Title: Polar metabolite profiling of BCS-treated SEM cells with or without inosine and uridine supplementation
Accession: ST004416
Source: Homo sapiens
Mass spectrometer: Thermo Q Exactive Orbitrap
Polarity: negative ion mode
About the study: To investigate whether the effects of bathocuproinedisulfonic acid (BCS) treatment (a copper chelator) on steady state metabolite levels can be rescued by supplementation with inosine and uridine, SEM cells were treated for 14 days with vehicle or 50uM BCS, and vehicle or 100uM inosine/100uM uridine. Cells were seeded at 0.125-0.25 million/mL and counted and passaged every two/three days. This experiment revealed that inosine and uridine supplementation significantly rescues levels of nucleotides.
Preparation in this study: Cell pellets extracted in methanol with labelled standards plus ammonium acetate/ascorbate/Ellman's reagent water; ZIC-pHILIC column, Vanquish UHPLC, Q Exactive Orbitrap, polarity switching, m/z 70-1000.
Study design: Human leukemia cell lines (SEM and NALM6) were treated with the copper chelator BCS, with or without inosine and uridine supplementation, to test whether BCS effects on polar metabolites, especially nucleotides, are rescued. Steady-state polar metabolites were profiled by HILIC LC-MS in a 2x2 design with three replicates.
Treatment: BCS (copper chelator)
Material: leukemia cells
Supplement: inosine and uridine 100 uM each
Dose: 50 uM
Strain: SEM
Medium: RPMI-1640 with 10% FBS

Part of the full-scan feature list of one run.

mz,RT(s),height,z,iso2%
138.021,6,6.8e5,-,-
94.984,7,3.3e4,-,-
113.062,7,2.5e4,-,-
163.063,7,2.2e4,-,-
214.000,10,2.7e4,-,-
350.861,10,2.5e4,-,-
172.026,10,2.5e4,-,-
211.984,10,2.1e4,-,-
371.974,11,2.2e4,-,-
707.144,11,2.1e4,-,-
279.939,11,1.9e4,-,-
330.980,11,1.9e4,-,-
112.989,12,1.3e5,-,-
114.938,12,2.6e4,-,-
309.153,12,2.1e4,-,-
170.029,13,3.2e4,-,-
346.872,13,3.1e4,-,-
163.114,15,3.8e5,1,-
132.931,15,2.9e4,-,-
229.995,15,2.7e4,-,-
102.020,15,2.2e4,-,-
223.135,15,2.2e4,-,-
103.041,15,2.0e4,-,-
116.936,15,1.9e4,-,-
389.985,16,2.0e4,-,-
295.207,16,2.0e4,-,-
149.098,16,2.0e4,-,-
440.873,17,2.6e4,-,-
165.998,17,2.0e4,-,-
106.042,19,1.8e5,-,-
147.031,21,4.7e5,-,-
125.902,21,4.3e4,-,-
283.191,21,2.6e4,-,-
338.974,21,2.6e4,-,-
335.902,21,2.3e4,-,-
130.052,21,2.3e4,-,-
119.000,21,2.1e4,-,-
514.167,21,2.0e4,-,-
338.343,21,1.9e4,-,-
269.101,22,3.3e4,-,-
139.011,22,2.9e4,-,-
249.150,22,2.9e4,-,-
244.906,22,2.5e4,-,-
380.977,22,2.3e4,-,-
380.863,23,3.0e4,-,-
141.093,23,2.5e4,-,-
297.883,23,2.3e4,-,-
264.160,23,2.1e4,-,-
119.977,23,2.0e4,-,-
529.462,24,8.1e4,-,-
119.036,24,2.2e4,-,-
486.135,24,2.0e4,-,-
138.021,25,7.0e5,-,-
337.184,25,2.2e4,-,-
197.978,27,2.7e4,-,-
313.238,27,2.3e4,-,-
282.252,27,1.9e4,-,-
227.166,28,2.6e4,-,-
155.987,28,2.4e4,-,-
270.207,28,2.3e4,-,-
198.987,28,2.3e4,-,-
184.026,29,2.0e4,-,-
112.989,30,1.2e5,-,-
132.058,30,4.7e4,-,-
136.053,30,2.3e4,-,-
73.017,30,2.2e4,-,-
79.957,31,1.9e4,-,-
111.047,33,2.3e4,-,-
360.888,33,2.2e4,-,-
142.052,33,2.1e4,-,-
333.019,34,2.0e4,-,-
99.045,35,2.3e4,-,-
117.930,36,2.0e4,-,-
241.145,36,2.0e4,-,-
141.093,36,1.9e4,-,-
138.021,37,6.8e5,-,-
112.989,37,1.4e5,-,-
229.959,37,2.4e4,-,-
120.047,37,2.4e4,-,-
257.212,37,2.3e4,-,-
186.105,37,2.2e4,-,-
149.110,37,2.0e4,-,-
200.987,39,2.8e4,-,-
309.101,39,2.7e4,-,-
123.029,39,2.1e4,-,-
735.174,39,2.0e4,-,-
125.901,40,2.7e4,-,-
118.024,40,2.2e4,-,-
456.939,40,1.9e4,-,-
76.988,41,2.4e4,-,-
338.974,41,2.3e4,-,-
297.047,41,2.0e4,-,-
211.098,41,1.9e4,-,-
127.041,42,2.5e4,-,-
594.963,42,2.4e4,-,-
130.016,43,3.0e4,-,-
220.179,43,1.9e4,-,-
132.058,45,2.6e4,-,-
254.919,45,2.2e4,-,-
167.059,45,2.0e4,-,-
199.008,46,2.4e4,-,-
215.129,46,2.3e4,-,-
850.614,46,2.0e4,-,-
151.995,47,2.4e4,-,-
76.970,48,3.8e5,-,-
141.093,48,2.7e4,-,-
214.072,48,2.4e4,-,-
201.078,48,2.2e4,-,-
349.206,49,3.1e4,-,-
578.949,49,2.3e4,-,-
138.021,51,6.6e5,-,-
141.022,51,3.6e4,-,-
735.175,51,2.1e4,-,-
694.960,52,2.4e4,-,-
302.928,52,2.3e4,-,-
282.252,53,2.7e4,-,-
196.026,53,1.9e4,-,-
117.930,53,1.9e4,-,-
155.011,53,1.9e4,-,-
169.088,54,3.1e4,-,-
125.901,54,2.5e4,-,-
438.966,54,2.4e4,-,-
190.016,54,2.1e4,-,-
139.053,54,2.1e4,-,-
644.962,55,2.8e4,-,-
145.088,55,2.5e4,-,-
365.009,55,2.4e4,-,-
360.888,55,2.3e4,-,-
228.014,55,2.2e4,-,-
163.063,55,2.1e4,-,-
161.047,55,2.0e4,-,-
124.005,57,4.1e4,-,-
163.016,57,3.2e4,-,-
101.036,57,2.6e4,-,-
76.988,57,2.5e4,-,-
309.916,57,2.5e4,-,-
212.166,57,2.5e4,-,-
517.211,57,2.0e4,-,-
138.021,58,6.5e5,-,-
313.238,58,2.8e4,-,-
165.998,58,2.5e4,-,-
73.017,58,2.3e4,-,-
130.016,58,2.3e4,-,-
239.060,58,2.2e4,-,-
141.022,59,3.9e4,-,-
92.026,59,2.4e4,-,-
79.957,59,2.2e4,-,-
153.994,59,2.2e4,-,-
260.981,59,2.0e4,-,-
279.233,59,2.0e4,-,-
243.124,59,1.9e4,-,-
185.004,60,2.1e4,-,-
275.979,60,2.0e4,-,-
196.026,61,2.0e4,-,-
120.047,61,1.9e4,-,-
238.128,63,2.3e4,-,-
139.011,64,3.2e4,-,-
229.145,64,2.3e4,-,-
192.024,64,1.9e4,-,-
299.259,65,2.7e4,-,-
750.549,65,2.2e4,-,-
209.003,65,2.1e4,-,-
127.053,65,1.9e4,-,-
94.977,66,3.0e4,-,-
197.978,66,2.6e4,-,-
215.093,66,2.5e4,-,-
260.918,66,2.4e4,-,-
112.989,67,1.2e5,-,-
211.098,67,2.2e4,-,-
194.047,67,1.9e4,-,-
168.083,69,2.6e4,-,-
311.296,69,2.5e4,-,-
167.059,69,2.3e4,-,-
97.041,69,2.1e4,-,-
102.056,69,2.1e4,-,-
155.109,69,2.1e4,-,-
126.906,70,2.3e4,-,-
103.040,70,2.1e4,-,-
139.053,70,2.0e4,-,-
184.962,71,2.3e4,-,-
170.083,71,2.2e4,-,-
183.104,72,3.3e4,-,-
215.129,72,2.2e4,-,-
328.184,72,2.2e4,-,-
270.135,72,2.1e4,-,-
151.995,72,1.9e4,-,-
143.036,73,2.9e4,-,-
149.110,73,2.3e4,-,-
138.021,75,7.1e5,-,-
147.031,75,4.7e5,-,-
112.989,75,1.2e5,-,-
270.207,75,2.3e4,-,-
123.029,75,2.1e4,-,-
141.022,76,3.6e4,-,-
115.008,76,2.7e4,-,-
273.976,76,2.4e4,-,-
166.959,76,2.3e4,-,-
325.167,76,2.2e4,-,-
192.031,76,2.1e4,-,-
394.938,77,3.8e4,-,-
